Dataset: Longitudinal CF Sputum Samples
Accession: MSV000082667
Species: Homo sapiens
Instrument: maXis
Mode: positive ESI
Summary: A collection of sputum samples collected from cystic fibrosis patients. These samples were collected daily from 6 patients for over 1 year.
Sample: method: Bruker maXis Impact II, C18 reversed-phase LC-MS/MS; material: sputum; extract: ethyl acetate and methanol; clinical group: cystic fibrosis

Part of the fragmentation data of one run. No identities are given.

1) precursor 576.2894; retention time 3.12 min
84.0770 = 17.04 / 86.0916 = 12.30 / 110.0680 = 100.00 / 129.0990 = 25.88 / 130.0845 = 18.27
147.1118 = 14.20 / 213.0865 = 16.38 / 229.1544 = 14.50 / 234.1430 = 18.92 / 320.1723 = 23.57
321.1781 = 23.43 / 348.1690 = 52.34 / 371.1569 = 22.73 / 576.2884 = 20.42

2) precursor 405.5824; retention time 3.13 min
70.0609 = 9.34 / 84.0765 = 44.34 / 86.0905 = 15.88 / 110.0666 = 6.43 / 120.0785 = 17.25
129.0997 = 100.00 / 145.0965 = 7.86 / 173.0932 = 6.21 / 197.1646 = 6.81 / 222.1242 = 7.69
227.1033 = 8.46 / 240.1341 = 16.70 / 241.1325 = 7.36 / 258.1486 = 7.14

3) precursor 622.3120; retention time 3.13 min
129.1009 = 10.11 / 203.1034 = 100.00 / 204.1051 = 14.56 / 226.1208 = 9.88 / 231.0985 = 20.44
240.1319 = 12.90 / 393.9709 = 12.90 / 413.9765 = 12.53 / 455.9888 = 12.53 / 475.9916 = 18.64
477.9926 = 19.24 / 540.0046 = 52.54 / 558.0183 = 17.81 / 589.2471 = 10.87

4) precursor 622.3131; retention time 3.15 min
70.0602 = 30.49 / 84.0382 = 11.84 / 110.0660 = 11.95 / 129.1019 = 11.21 / 203.1017 = 100.00
204.1066 = 20.86 / 231.0947 = 15.29 / 393.9744 = 19.08 / 455.9938 = 14.88 / 475.9943 = 29.43
477.9879 = 14.04 / 540.0018 = 50.92 / 558.0140 = 21.38 / 601.3040 = 12.26

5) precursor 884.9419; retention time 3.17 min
70.0600 = 22.52 / 147.0759 = 16.41 / 244.1302 = 100.00 / 245.1281 = 11.21 / 331.1634 = 21.42
335.1492 = 15.49 / 363.1399 = 17.87 / 380.1932 = 11.40 / 380.2265 = 16.69 / 387.1725 = 29.17
421.6971 = 11.58 / 491.2010 = 15.32 / 676.2864 = 34.18 / 677.2823 = 14.22

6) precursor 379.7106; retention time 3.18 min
70.0604 = 12.01 / 72.0754 = 25.44 / 110.0676 = 16.93 / 114.0883 = 10.53 / 129.1006 = 23.72
130.0852 = 16.38 / 136.0733 = 100.00 / 137.0765 = 10.53 / 147.1098 = 24.96 / 159.1106 = 65.97
201.1218 = 10.14 / 235.1450 = 34.64 / 263.1399 = 14.27 / 310.1761 = 31.74

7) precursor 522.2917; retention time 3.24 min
70.0605 = 27.73 / 72.0753 = 32.71 / 84.0770 = 24.76 / 86.0919 = 62.21 / 129.0986 = 59.03
141.0996 = 21.84 / 185.0915 = 27.83 / 185.1636 = 100.00 / 213.1608 = 70.02 / 226.1165 = 21.35
244.1288 = 26.73 / 284.1263 = 32.57 / 291.1464 = 29.98 / 412.2196 = 25.83

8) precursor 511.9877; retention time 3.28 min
70.0597 = 14.09 / 74.0547 = 7.18 / 84.0778 = 7.84 / 86.0926 = 23.91 / 102.0519 = 6.14
110.0679 = 100.00 / 116.0658 = 22.97 / 120.0789 = 7.37 / 129.1005 = 14.17 / 132.0977 = 9.45
136.0733 = 13.51 / 175.1077 = 8.03 / 244.0922 = 6.05 / 267.1128 = 11.53

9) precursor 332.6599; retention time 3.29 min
70.0602 = 15.31 / 84.0400 = 16.91 / 110.0677 = 67.04 / 120.0768 = 35.03 / 136.0731 = 90.67
156.0752 = 100.00 / 167.0921 = 15.95 / 192.1009 = 15.14 / 235.1174 = 34.11 / 237.1232 = 16.96
239.1159 = 57.42 / 253.1301 = 34.45 / 296.1346 = 11.96 / 322.1523 = 27.32

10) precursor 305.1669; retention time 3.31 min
84.0763 = 57.96 / 86.0923 = 45.19 / 120.0777 = 12.77 / 128.1038 = 5.91 / 129.0998 = 100.00
130.1011 = 4.98 / 139.0830 = 4.24 / 173.1275 = 36.91 / 184.1074 = 9.52 / 209.0920 = 19.13
226.1183 = 18.64 / 227.1072 = 4.55 / 244.1282 = 11.19 / 294.1816 = 9.82

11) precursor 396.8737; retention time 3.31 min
84.0390 = 8.65 / 84.0775 = 11.00 / 86.0921 = 18.36 / 103.0507 = 10.61 / 110.0677 = 46.88
120.0776 = 100.00 / 121.0808 = 13.84 / 129.0990 = 7.76 / 130.0835 = 8.11 / 147.1102 = 7.90
195.0887 = 10.96 / 201.1217 = 16.65 / 225.0971 = 12.38 / 282.1199 = 8.01

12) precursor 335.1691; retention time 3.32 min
70.0605 = 28.54 / 84.0766 = 20.19 / 86.0923 = 19.34 / 110.0677 = 19.71 / 129.0984 = 19.27
130.0835 = 44.38 / 136.0729 = 100.00 / 146.0581 = 20.95 / 147.1113 = 30.32 / 169.1315 = 47.44
239.1149 = 63.48 / 251.1032 = 39.36 / 278.1528 = 24.61 / 322.1523 = 21.28
